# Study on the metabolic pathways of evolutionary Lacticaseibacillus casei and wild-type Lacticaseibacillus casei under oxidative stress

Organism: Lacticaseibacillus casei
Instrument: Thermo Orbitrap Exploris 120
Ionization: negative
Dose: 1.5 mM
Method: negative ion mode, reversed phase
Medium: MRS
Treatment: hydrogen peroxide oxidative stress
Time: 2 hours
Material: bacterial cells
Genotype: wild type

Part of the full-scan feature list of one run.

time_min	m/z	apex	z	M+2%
3.41	465.1991	9.1e5	-	-
3.41	374.1570	5.7e5	-	-
3.41	739.3275	4.8e5	-	-
3.41	336.1696	4.5e5	-	-
3.41	445.2306	4.2e5	-	-
3.41	843.8134	9.7e5	2	-
3.41	669.3115	7.1e5	-	-
3.41	548.1996	6.1e5	-	-
3.41	774.3915	6.0e5	1	-
3.41	657.3225	6.0e5	-	-
3.41	419.2073	5.7e5	-	-
3.41	137.0245	4.7e5	-	-
3.42	640.3316	2.9e6	1	-
3.42	188.0929	2.1e6	-	-
3.42	215.1038	9.8e5	-	-
3.42	272.1042	9.4e5	-	-
3.42	567.2787	9.3e5	1	-
3.42	178.0511	9.1e5	-	-
3.42	631.3111	7.5e5	1	-
3.42	202.0722	7.1e5	-	-
3.42	388.1725	6.9e5	-	-
3.42	479.2149	5.7e5	-	-
3.42	794.8432	5.6e5	2	-
3.42	656.3262	5.4e5	-	-
3.42	389.1459	5.1e5	-	-
3.42	565.2634	4.7e5	-	-
3.42	541.2284	4.2e5	2	-
3.42	652.3301	4.1e5	-	-
3.42	608.3418	2.7e6	1	-
3.42	298.0934	2.1e6	1	-
3.42	665.3636	1.9e6	1	-
3.42	690.3109	1.7e6	1	-
3.42	441.1998	1.6e6	1	-
3.42	769.3750	1.5e6	-	-
3.42	243.1715	1.1e6	-	-
3.42	741.3794	8.8e5	1	-
3.42	962.4549	8.0e5	2	-
3.42	893.4391	7.6e5	1	-
3.42	413.1682	6.7e5	-	-
3.42	334.1775	5.0e5	-	-
3.42	890.2381	4.1e5	2	-
3.42	854.4278	1.6e6	1	11
3.42	568.2614	1.1e6	1	-
3.42	811.4222	9.9e5	-	-
3.42	324.1570	6.0e5	-	-
3.42	377.1935	5.5e5	-	-
3.42	79.3135	4.2e5	-	-
3.43	527.2838	3.2e6	1	-
3.43	779.8804	2.8e6	2	-
3.43	655.3428	2.5e6	1	-
3.43	544.2811	5.5e5	-	-
3.43	555.2790	5.3e5	-	-
3.43	387.2249	5.1e5	-	-
3.43	364.2009	4.4e5	-	-
3.43	490.1948	3.2e6	1	-
3.43	425.2043	2.8e6	1	-
3.43	328.2244	1.7e6	1	-
3.43	843.3372	4.8e5	-	-
3.43	808.3908	4.7e5	2	-
3.43	380.1829	4.5e5	-	-
3.43	459.2103	4.4e5	-	-
3.44	91.0037	1.5e6	-	-
3.44	633.2715	1.1e6	1	-
3.44	648.3143	8.5e5	1	22
3.44	664.2960	6.1e5	1	-
3.44	230.1035	5.2e5	-	-
3.44	408.1775	4.7e5	-	-
3.44	624.3366	4.4e5	-	-
3.44	736.2956	4.3e5	-	-
3.44	667.2899	4.1e5	2	-
3.44	369.1780	1.9e6	1	-
3.44	698.3375	9.9e5	1	-
3.44	401.2406	8.9e5	1	-
3.44	760.3351	8.0e5	1	-
3.44	314.1150	7.7e5	-	-
3.44	403.1619	6.2e5	1	46
3.44	421.1366	5.7e5	-	-
3.44	342.1195	5.6e5	-	-
3.44	301.1406	5.5e5	-	-
3.44	348.1333	5.4e5	-	-
3.44	468.2472	5.2e5	-	-
3.44	944.4517	5.1e5	1	-
3.44	800.8923	4.6e5	1	-
3.44	487.2413	4.3e5	-	-
3.45	312.1567	2.1e6	1	-
3.45	555.3154	6.7e5	1	-
3.45	721.3895	5.5e5	1	-
3.45	467.2146	4.9e5	-	-
3.45	553.2625	4.7e5	-	-
3.45	261.1246	2.5e6	1	-
3.45	427.1839	1.8e6	1	-
3.45	173.0933	8.5e5	-	-
3.45	287.1250	7.0e5	-	-
3.45	383.1933	6.0e5	-	-
3.45	330.1098	5.1e5	-	-
3.45	220.0617	4.5e5	-	-
3.45	797.3489	4.3e5	2	-
3.46	649.7879	2.2e6	2	-
3.46	819.4381	1.5e6	1	15
3.46	280.1193	1.4e6	1	-
